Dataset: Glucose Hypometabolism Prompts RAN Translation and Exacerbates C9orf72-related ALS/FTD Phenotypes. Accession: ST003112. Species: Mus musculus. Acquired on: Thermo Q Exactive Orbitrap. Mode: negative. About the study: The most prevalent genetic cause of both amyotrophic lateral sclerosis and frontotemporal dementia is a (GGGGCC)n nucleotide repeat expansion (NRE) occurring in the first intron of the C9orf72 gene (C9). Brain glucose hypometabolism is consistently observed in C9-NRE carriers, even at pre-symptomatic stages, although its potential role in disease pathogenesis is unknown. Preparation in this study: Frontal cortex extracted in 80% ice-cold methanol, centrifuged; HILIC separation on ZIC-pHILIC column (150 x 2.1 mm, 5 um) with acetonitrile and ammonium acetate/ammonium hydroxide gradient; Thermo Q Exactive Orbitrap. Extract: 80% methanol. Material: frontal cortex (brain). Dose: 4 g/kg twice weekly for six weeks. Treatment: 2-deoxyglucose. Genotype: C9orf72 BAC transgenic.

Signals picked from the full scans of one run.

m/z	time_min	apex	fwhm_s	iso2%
116.983	15.93	8.9e4	31	-
114.936	15.93	8.6e4	35	-
125.900	15.93	4.1e4	34	-
191.087	15.95	6.9e4	8	-
112.999	15.97	2.5e5	10	-
295.996	15.97	3.2e4	17	-
116.035	15.99	3.0e5	8	-
432.126	15.99	3.6e4	14	-
216.981	16.01	1.9e5	16	-
252.924	16.04	5.9e4	35	-
119.030	16.04	3.1e4	16	-
404.131	16.06	7.7e4	10	-
340.923	16.06	3.2e4	103	-
191.011	16.08	1.5e5	28	-
336.898	16.08	4.0e4	83	-
190.952	16.10	7.4e4	9	-
579.027	16.12	7.0e4	14	-
154.062	16.12	3.1e4	115	-
112.986	16.17	3.4e5	105	-
135.971	16.17	7.9e4	128	-
150.002	16.21	3.9e4	307	-
191.034	16.23	4.1e4	18	-
135.031	16.28	2.9e4	82	-
85.029	16.30	2.7e5	15	-
237.007	16.30	2.4e5	13	-
119.039	16.30	3.5e4	52	-
190.952	16.32	5.0e4	9	-
119.030	16.32	3.1e4	12	-
158.910	16.34	3.6e4	12	-
102.056	16.36	1.5e5	121	-
248.023	16.41	5.2e4	21	-
190.949	16.43	5.0e4	9	-
260.975	16.45	5.5e4	106	-
114.936	16.50	7.8e4	13	-
191.013	16.52	8.4e4	5	-
125.900	16.52	4.3e4	12	-
282.957	16.56	4.7e4	104	-
119.039	16.56	3.1e4	31	-
364.960	16.56	3.1e4	97	-
119.030	16.59	2.9e4	25	-
158.993	16.61	4.9e4	16	-
158.127	16.63	3.1e4	130	-
100.985	16.70	5.4e4	100	-
258.992	16.72	6.3e4	20	-
181.009	16.76	8.5e4	96	-
75.009	16.79	3.6e5	367	-
94.980	16.79	2.7e5	74	-
130.051	16.79	1.7e5	101	-
112.999	16.81	2.6e5	92	-
114.936	16.81	7.7e4	9	-
125.900	16.83	4.2e4	20	-
119.039	16.83	3.6e4	31	-
292.891	16.88	3.0e4	74	-
114.936	16.90	7.2e4	27	-
154.947	16.92	9.9e4	89	-
246.991	16.92	7.8e4	23	-
204.970	16.97	3.2e4	85	-
246.981	17.01	5.7e4	92	-
125.900	17.01	3.7e4	7	-
261.007	17.05	5.8e4	20	-
208.934	17.08	2.5e5	71	-
210.931	17.08	9.5e4	76	-
328.984	17.08	2.9e4	76	-
286.912	17.10	7.2e4	58	-
237.124	17.10	5.9e4	171	-
142.020	17.12	1.9e5	107	-
223.020	17.12	1.6e5	102	-
142.996	17.14	6.9e4	97	-
119.039	17.14	3.3e4	32	-
263.012	17.17	4.1e4	92	-
143.021	17.19	4.1e4	107	-
387.026	17.21	3.6e4	84	-
141.011	17.23	3.4e4	22	-
119.030	17.23	3.2e4	27	-
288.909	17.23	3.0e4	59	-
117.929	17.23	2.9e4	70	-
209.009	17.26	3.1e5	13	-
210.992	17.26	4.2e4	12	-
236.953	17.28	3.0e4	63	-
116.972	17.30	5.3e4	96	-
116.035	17.32	3.1e5	91	-
173.957	17.35	1.5e5	88	-
174.954	17.35	1.1e5	85	-
305.023	17.35	6.3e4	88	-
180.017	17.35	3.5e4	72	-
234.976	17.37	3.3e4	91	-
235.953	17.39	2.9e5	68	-
313.931	17.39	1.1e5	66	-
292.946	17.39	7.4e4	74	-
233.924	17.39	3.4e4	71	-
310.902	17.41	6.2e4	74	-
122.025	17.44	2.9e5	148	-
232.924	17.44	2.1e5	74	-
214.981	17.44	1.0e5	134	-
100.004	17.44	9.8e4	328	-
119.039	17.44	3.4e4	26	-
239.140	17.44	3.0e4	119	-
292.958	17.46	4.9e4	100	-
115.040	17.48	2.9e5	246	-
299.002	17.48	5.4e4	79	-
